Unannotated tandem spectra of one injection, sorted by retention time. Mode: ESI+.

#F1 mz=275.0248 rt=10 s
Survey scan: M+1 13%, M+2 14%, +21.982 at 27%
135.003 100
119.019 21
160.147 19
92.058 16
90.041 15
54.958 14
51.924 10

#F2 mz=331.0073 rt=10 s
191.039 100
96.922 73
104.993 73
80.949 44
226.880 41
258.812 22
173.838 20

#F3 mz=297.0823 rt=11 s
283.030 100
80.949 83
181.008 54
96.922 39
62.982 28
225.044 23
180.895 21
244.872 20
267.000 20
194.979 19

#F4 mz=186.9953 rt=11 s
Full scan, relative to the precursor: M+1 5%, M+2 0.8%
104.993 100

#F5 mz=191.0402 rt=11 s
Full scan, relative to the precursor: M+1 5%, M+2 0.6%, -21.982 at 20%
191.040 100
173.030 15
62.983 3
167.055 1

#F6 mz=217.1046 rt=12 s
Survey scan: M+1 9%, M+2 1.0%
217.105 100
135.003 2
176.066 2
98.919 1
80.949 1

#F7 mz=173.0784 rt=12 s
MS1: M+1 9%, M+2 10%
173.078 100
109.102 2
104.992 2
67.055 2
78.991 1

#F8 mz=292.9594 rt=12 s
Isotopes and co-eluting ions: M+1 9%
128.954 100
234.981 2

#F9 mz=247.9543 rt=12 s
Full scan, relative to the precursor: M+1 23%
82.946 100
104.993 39
105.996 29
93.076 5
188.000 4
125.964 3
71.998 3

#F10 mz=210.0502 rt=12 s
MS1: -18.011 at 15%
210.050 100
122.336 8
155.825 7
62.243 7

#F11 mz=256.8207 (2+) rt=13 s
80.949 100
82.946 33
140.904 5
138.906 5

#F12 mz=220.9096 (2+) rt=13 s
80.949 100
104.993 9

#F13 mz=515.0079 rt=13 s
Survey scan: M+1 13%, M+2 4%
186.995 100
104.993 89
268.998 39
128.954 22
80.949 5
292.959 3

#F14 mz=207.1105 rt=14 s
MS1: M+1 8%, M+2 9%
207.111 100
166.083 16
62.982 4
104.993 3
160.920 3

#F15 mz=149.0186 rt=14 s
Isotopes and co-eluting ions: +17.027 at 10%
62.983 100
105.034 25
131.127 5
134.180 5
84.045 5

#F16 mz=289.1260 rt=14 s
62.983 100
289.126 75
149.018 38
82.946 30
104.993 29
99.969 16
109.967 16
52.015 13

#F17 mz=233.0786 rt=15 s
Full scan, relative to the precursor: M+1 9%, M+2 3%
233.080 100
192.044 20
82.945 19
174.996 15
156.985 14
62.983 9

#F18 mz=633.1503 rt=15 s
128.954 100
104.993 96
186.996 83
244.954 65
268.998 62
246.951 51
82.946 38
80.948 37
633.147 35
292.957 24

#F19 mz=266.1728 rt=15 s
82.946 100
266.174 51
164.920 45
75.059 23
134.033 23
225.037 20

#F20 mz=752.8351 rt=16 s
144.042 100
246.950 86
416.982 80
53.074 76
59.944 59

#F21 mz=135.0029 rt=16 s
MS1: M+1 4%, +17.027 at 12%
135.003 100
62.983 20
93.037 7
113.077 4

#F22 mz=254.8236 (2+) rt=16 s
80.949 100
138.906 9

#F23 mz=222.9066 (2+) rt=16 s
80.949 100
82.946 95
104.993 20
225.043 14
164.921 7
140.903 2

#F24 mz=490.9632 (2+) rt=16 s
80.949 100
104.993 87
186.995 60
244.954 33
82.946 21
268.998 20
128.954 19
198.862 16
256.821 16
196.866 12

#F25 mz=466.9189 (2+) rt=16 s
104.993 100
80.949 99
244.954 53
186.995 46
128.954 15
162.951 14
220.909 7
268.998 7
172.880 2
279.950 2

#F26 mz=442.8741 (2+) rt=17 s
80.949 100
104.993 57
244.954 39
220.909 19
186.995 17
128.954 9
162.951 8
244.978 3

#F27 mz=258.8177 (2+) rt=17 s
82.946 100
80.949 97
140.904 13
154.969 7
138.906 3
142.900 2

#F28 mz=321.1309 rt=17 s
62.983 100
82.946 80
80.949 68
104.993 32
98.920 29
181.009 29
111.996 24
96.922 24
272.049 17
239.895 16

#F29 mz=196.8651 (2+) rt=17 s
80.949 100

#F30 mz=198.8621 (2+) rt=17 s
80.949 100
82.946 49

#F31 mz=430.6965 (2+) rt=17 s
80.949 100
196.865 17
82.946 14
138.907 12
198.862 10
256.821 5
140.904 5
254.824 4
135.003 3

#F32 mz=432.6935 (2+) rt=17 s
104.993 100
186.995 58
80.949 42
82.946 15
198.862 10
128.954 9
268.999 8
256.821 4
196.865 4
138.907 4

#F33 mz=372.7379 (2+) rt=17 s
80.949 100
82.946 19
138.906 18
196.865 14
198.862 12
140.904 10
91.058 6
256.821 3

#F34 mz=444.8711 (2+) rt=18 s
80.949 100
104.993 90
82.946 50
244.954 34
186.995 24
222.906 19
246.951 18
128.953 17
162.951 11
220.910 6

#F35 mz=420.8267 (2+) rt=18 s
80.949 100
104.993 38
82.946 31
220.909 16
222.906 13
128.954 11
244.953 8
198.862 6
186.996 6
162.951 5

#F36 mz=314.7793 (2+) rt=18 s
80.949 100
82.946 26
198.862 5
138.906 5
140.904 4
196.865 3
174.996 3
62.982 3
150.977 2

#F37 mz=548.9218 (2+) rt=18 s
104.993 100
80.949 90
244.954 87
186.995 71
128.954 46
268.998 25
162.951 13
220.909 6
268.917 5
191.040 4

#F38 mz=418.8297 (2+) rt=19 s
80.949 100
104.993 33
220.910 25
128.953 13
244.954 12
138.907 7
196.865 6
186.995 6
162.951 5
62.983 3

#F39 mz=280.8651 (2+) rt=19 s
80.949 100
82.946 48
104.993 16
140.904 4
164.921 4
212.972 4
62.983 3
299.061 3
158.030 2

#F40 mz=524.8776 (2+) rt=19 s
80.948 100
104.993 95
244.954 77
128.954 62
186.995 44
220.910 22
162.951 12
268.998 5
529.687 4
160.212 4

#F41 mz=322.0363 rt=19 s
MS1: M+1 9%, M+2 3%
158.030 100
80.949 5
240.033 4
104.993 3

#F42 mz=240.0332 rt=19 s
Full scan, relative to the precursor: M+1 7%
158.030 100
80.948 10
208.131 6
82.946 5

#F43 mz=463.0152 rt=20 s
135.003 100
128.954 25
299.063 14
104.993 10
62.983 10
91.058 9
223.065 8
167.055 7
98.919 7
299.007 6

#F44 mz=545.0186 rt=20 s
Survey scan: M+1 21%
135.003 100
128.954 35
299.009 21
104.993 17
186.996 15
62.983 13
268.997 8
340.142 8
98.919 8
188.187 7

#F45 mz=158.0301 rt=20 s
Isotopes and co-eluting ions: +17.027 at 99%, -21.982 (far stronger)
158.030 100
140.106 19
129.917 16
66.981 14
139.999 13
63.954 11

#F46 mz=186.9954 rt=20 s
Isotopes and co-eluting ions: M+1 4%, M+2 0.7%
104.993 100

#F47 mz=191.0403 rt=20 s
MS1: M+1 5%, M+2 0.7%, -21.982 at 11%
191.040 100
173.030 15
62.983 3
167.055 1
169.035 1
149.023 1

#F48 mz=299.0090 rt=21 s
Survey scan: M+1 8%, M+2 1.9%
135.003 100
104.993 4
62.983 3

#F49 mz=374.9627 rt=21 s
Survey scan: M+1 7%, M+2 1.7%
128.954 100

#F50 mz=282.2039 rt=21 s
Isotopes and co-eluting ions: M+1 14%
250.177 100
282.204 24
250.202 7
80.949 5
135.881 5
259.916 4
267.947 4
78.111 4

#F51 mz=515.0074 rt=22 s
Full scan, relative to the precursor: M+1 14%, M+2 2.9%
186.995 100
104.993 84
268.998 40
128.954 27
292.959 2

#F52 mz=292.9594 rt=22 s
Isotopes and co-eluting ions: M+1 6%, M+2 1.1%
128.954 100

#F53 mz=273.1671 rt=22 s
273.167 100
191.040 65
191.076 30
231.034 7
213.022 6
177.836 5
62.983 5
61.038 4

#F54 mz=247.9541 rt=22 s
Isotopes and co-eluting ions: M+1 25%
82.946 100
104.993 73
105.996 51
60.888 7

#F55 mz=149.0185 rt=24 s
62.983 100
105.034 72
82.904 6

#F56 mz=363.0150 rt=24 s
128.953 100
345.004 63
80.948 54
104.993 39
212.972 28
248.040 26
174.094 24
77.891 24
241.945 22
70.989 20

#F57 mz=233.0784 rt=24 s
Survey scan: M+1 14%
233.078 100
103.044 15
124.345 12
57.629 11
60.316 10
97.799 10
50.718 10
59.474 9
61.865 9

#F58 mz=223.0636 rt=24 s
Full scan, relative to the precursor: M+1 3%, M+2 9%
223.064 100
80.949 44
82.946 33
207.033 11
104.993 10
91.058 8
209.012 4
191.104 4
131.932 3
62.983 2

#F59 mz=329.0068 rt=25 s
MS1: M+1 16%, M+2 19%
104.993 100
128.954 15
247.004 14
78.957 7
98.985 5
82.946 5
186.995 3
318.925 2
232.906 2

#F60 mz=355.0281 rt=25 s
191.077 100
191.041 82
91.058 42
128.953 36
285.010 21
271.816 8
73.048 8
221.091 8
229.165 7
62.983 6

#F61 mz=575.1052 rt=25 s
128.954 100
104.993 84
247.003 53
186.996 50
246.950 40
268.999 26
329.006 22
530.797 22
264.887 17
136.163 17

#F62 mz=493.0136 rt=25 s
104.993 100
128.954 76
186.996 46
247.003 36
82.946 26
268.998 15
246.951 13
222.098 9
99.100 8
224.882 7

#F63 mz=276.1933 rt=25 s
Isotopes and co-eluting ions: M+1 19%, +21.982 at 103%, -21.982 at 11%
276.193 100
234.980 55
243.066 51
53.007 46

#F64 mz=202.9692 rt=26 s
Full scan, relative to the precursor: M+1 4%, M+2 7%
62.983 100
119.019 27
137.030 24
120.967 21
179.076 8
161.066 5
80.948 4

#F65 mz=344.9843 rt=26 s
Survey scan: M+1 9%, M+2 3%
104.993 100
262.981 22
128.954 7
62.983 7
341.004 6
190.130 5

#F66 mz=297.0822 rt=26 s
283.030 100
281.051 44
91.058 28
85.011 21
67.046 18
56.054 17

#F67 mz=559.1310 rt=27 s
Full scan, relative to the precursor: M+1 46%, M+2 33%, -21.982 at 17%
559.132 100
226.988 66
62.983 38
144.985 31
104.993 23
186.995 19
321.717 13
212.067 12
101.947 12
109.003 12

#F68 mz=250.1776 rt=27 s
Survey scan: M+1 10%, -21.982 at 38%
250.178 100
229.001 17
153.011 9
200.841 8
168.112 8
94.980 8
64.889 6

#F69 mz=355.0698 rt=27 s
91.058 100
191.077 81
191.040 63
285.009 56
128.954 43
73.048 30
355.066 27
91.063 19
86.108 18
78.899 17

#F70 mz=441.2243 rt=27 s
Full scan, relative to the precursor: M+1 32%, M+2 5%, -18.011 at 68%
441.221 100
288.393 88
81.166 87
71.377 73
188.635 71
58.032 69
161.320 67
95.215 67
64.944 62
59.180 61

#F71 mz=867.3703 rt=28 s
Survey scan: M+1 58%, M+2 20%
453.167 100
292.959 16
128.954 9
234.143 6
120.950 5

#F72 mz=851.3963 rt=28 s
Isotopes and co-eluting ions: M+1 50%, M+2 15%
437.193 100
815.315 6
580.900 6
668.818 5
154.043 4

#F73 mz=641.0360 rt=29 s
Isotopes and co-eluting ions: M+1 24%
62.983 100
226.990 90
584.371 64
218.035 55
161.929 55
325.209 54
474.877 54
97.106 53

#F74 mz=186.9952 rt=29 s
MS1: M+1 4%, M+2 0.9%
104.993 100

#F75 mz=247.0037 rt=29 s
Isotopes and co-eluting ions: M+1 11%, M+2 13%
104.993 100
82.946 22
124.087 3
101.115 2
127.985 2

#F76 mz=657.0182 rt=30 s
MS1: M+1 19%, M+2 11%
104.993 100
247.003 62
329.008 47
231.886 37
410.690 35
393.920 33
268.998 33

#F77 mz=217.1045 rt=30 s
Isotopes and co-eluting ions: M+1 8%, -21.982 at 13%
217.105 100
165.284 9
148.745 9
52.932 8
74.807 8
76.672 8
108.406 7
90.244 7
62.728 7

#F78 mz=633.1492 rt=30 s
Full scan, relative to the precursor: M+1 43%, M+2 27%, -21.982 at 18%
617.000 100
194.092 88
289.414 84
250.405 84
213.234 77
96.587 77
117.790 77
319.648 76
65.798 73
66.457 72

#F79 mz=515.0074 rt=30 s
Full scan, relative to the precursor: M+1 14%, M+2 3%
186.995 100
104.993 85
268.998 44
128.954 5
469.720 2

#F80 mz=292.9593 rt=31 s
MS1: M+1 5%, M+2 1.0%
128.954 100

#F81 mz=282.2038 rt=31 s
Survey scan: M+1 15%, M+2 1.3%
250.178 100
282.204 24
104.992 8
96.952 8
62.061 7

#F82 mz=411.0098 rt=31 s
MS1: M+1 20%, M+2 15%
104.993 100
247.004 50
307.216 9
128.954 9
186.996 8
211.950 8
115.985 7
319.701 7
112.958 6
93.051 6

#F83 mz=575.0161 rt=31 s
247.004 100
104.993 90
329.008 49
523.868 32
488.052 31
472.476 30
134.834 27
82.053 26
139.017 24

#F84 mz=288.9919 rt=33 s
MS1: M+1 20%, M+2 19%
64.978 100
104.993 97
206.990 36
157.803 29
211.961 27

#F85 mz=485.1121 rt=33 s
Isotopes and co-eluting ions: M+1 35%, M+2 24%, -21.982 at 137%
485.111 100
393.422 28
68.921 26
77.045 25
85.976 22

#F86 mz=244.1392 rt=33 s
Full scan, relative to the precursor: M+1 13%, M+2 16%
119.019 100
161.066 71
179.076 70
142.035 60
137.029 58
160.045 31
101.009 8
161.041 6
161.029 4
184.082 4

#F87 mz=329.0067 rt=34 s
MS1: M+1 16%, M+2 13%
104.993 100
247.004 13
154.074 2
114.092 2
67.097 2

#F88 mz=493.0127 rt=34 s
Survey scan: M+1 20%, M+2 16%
104.993 100
247.004 67
186.995 22
329.008 15
331.718 12
311.138 11
128.953 10
97.032 10
173.054 10
115.927 10

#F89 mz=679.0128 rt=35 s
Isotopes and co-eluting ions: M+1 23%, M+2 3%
268.998 100
186.995 95
104.993 30
633.579 28
256.841 27
543.727 27
304.154 24

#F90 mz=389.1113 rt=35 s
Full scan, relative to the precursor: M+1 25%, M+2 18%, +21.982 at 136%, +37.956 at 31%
354.510 100
191.421 93
194.215 91
381.343 87
121.236 87
62.620 87
51.370 76

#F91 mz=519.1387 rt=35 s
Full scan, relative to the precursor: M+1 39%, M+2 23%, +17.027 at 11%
299.061 100
84.089 58
127.029 56
80.925 56

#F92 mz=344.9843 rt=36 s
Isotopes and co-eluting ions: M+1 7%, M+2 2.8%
104.993 100
262.982 24
261.031 8
170.822 4
213.040 4
80.938 4

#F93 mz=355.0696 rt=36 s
91.058 100
285.010 68
73.048 26
355.068 20
191.077 17
65.091 9

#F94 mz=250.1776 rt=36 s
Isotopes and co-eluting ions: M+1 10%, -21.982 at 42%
250.179 100
216.778 25
127.881 23
90.936 22
133.119 22
54.034 19

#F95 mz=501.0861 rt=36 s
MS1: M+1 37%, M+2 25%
357.270 100
432.784 97
121.904 93
64.981 75

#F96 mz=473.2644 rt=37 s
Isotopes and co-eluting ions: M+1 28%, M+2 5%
59.061 100

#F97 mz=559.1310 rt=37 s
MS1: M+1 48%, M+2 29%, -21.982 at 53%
559.129 100
446.464 35
77.884 29
394.985 28
140.148 25
174.217 24
98.989 22

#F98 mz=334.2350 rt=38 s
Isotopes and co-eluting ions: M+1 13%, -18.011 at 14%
334.235 100
299.862 64
79.882 59
66.073 51

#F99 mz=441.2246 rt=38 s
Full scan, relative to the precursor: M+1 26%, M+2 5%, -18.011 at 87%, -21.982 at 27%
441.222 100
247.666 85
143.429 82
129.729 73
90.295 72
98.598 71
263.306 69
119.412 68
63.727 64
70.204 60

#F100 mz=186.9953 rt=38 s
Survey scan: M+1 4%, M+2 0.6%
104.993 100

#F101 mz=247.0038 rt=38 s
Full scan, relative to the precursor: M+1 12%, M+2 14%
104.993 100
82.946 4
245.040 3
190.994 3
124.087 3
127.009 2

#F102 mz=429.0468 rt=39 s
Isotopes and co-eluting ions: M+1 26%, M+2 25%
157.898 100
152.803 96
84.077 88
91.058 85
80.062 83

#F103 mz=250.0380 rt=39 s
229.002 100
227.021 83
209.173 57
204.963 56
83.008 52
213.149 51

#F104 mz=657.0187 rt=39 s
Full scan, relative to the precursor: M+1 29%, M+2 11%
247.003 100
104.993 91
591.282 80
156.908 80
489.826 79
539.115 78
56.933 69

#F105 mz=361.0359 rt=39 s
269.006 100
88.749 47
258.732 45
151.725 45
60.389 38
56.450 37

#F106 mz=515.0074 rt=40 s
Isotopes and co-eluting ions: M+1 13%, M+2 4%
186.995 100
104.993 68
268.998 37
89.862 10
446.518 10
56.919 9

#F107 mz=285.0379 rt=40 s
225.043 100
227.041 55
62.983 45
225.062 30
227.021 22
120.966 22
285.039 18
137.001 12
245.029 9
77.941 8

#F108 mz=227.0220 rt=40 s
62.983 100
144.032 57
162.043 26
181.074 17
121.017 16
163.063 15
139.027 14
227.021 13
167.056 9
113.855 7

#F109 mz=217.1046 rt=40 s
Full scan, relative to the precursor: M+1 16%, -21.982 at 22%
217.105 100
75.597 8
64.064 8
96.380 8
96.890 8
66.133 7

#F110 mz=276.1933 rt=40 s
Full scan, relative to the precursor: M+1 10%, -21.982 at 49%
114.791 100
223.653 92
96.036 89
127.701 87
175.751 80
85.888 76
56.131 75
65.964 70
65.286 69
56.274 68

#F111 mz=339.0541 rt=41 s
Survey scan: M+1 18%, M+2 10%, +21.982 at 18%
300.062 100
315.041 86
339.053 73
166.121 56
161.020 53
259.144 52
210.095 52
239.768 50
84.076 40

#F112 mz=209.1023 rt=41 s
167.055 100
135.081 41
149.023 17
149.044 9
140.868 6
187.152 5
115.921 5
55.909 5

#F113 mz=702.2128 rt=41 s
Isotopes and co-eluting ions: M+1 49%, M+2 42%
178.174 100
295.698 98
448.103 96
629.752 93
345.673 92
272.734 90
415.211 88
198.845 85
110.950 78

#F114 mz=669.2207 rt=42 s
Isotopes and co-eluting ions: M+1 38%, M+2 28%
59.061 100
162.234 66
123.004 66
50.509 64
154.232 63

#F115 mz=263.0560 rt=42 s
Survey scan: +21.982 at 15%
104.993 100
263.055 92
119.019 84
161.066 79
179.077 68
137.030 56
161.041 13
160.913 10

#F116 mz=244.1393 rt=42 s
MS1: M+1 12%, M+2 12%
119.019 100
161.066 80
179.076 60
137.030 56
142.035 52
160.046 30
101.009 8
161.043 4
179.052 3
184.082 3

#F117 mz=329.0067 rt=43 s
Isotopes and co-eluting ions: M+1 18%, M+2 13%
104.993 100
247.004 17
227.021 8
98.985 6
104.954 3
110.036 3
101.904 3
86.943 3
56.896 2

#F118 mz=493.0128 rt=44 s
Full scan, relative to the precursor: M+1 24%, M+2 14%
247.003 100
104.993 84
469.954 27
247.835 27
143.008 27
186.996 27

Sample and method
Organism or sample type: Homo sapiens
MS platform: Thermo Scientific Q Exactive Orbitrap
Clinical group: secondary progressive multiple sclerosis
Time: run-in end (before transplantation)
Material: cerebrospinal fluid
Method: lipidomics positive mode
Treatment: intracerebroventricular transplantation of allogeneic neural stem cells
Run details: time group: REND
Data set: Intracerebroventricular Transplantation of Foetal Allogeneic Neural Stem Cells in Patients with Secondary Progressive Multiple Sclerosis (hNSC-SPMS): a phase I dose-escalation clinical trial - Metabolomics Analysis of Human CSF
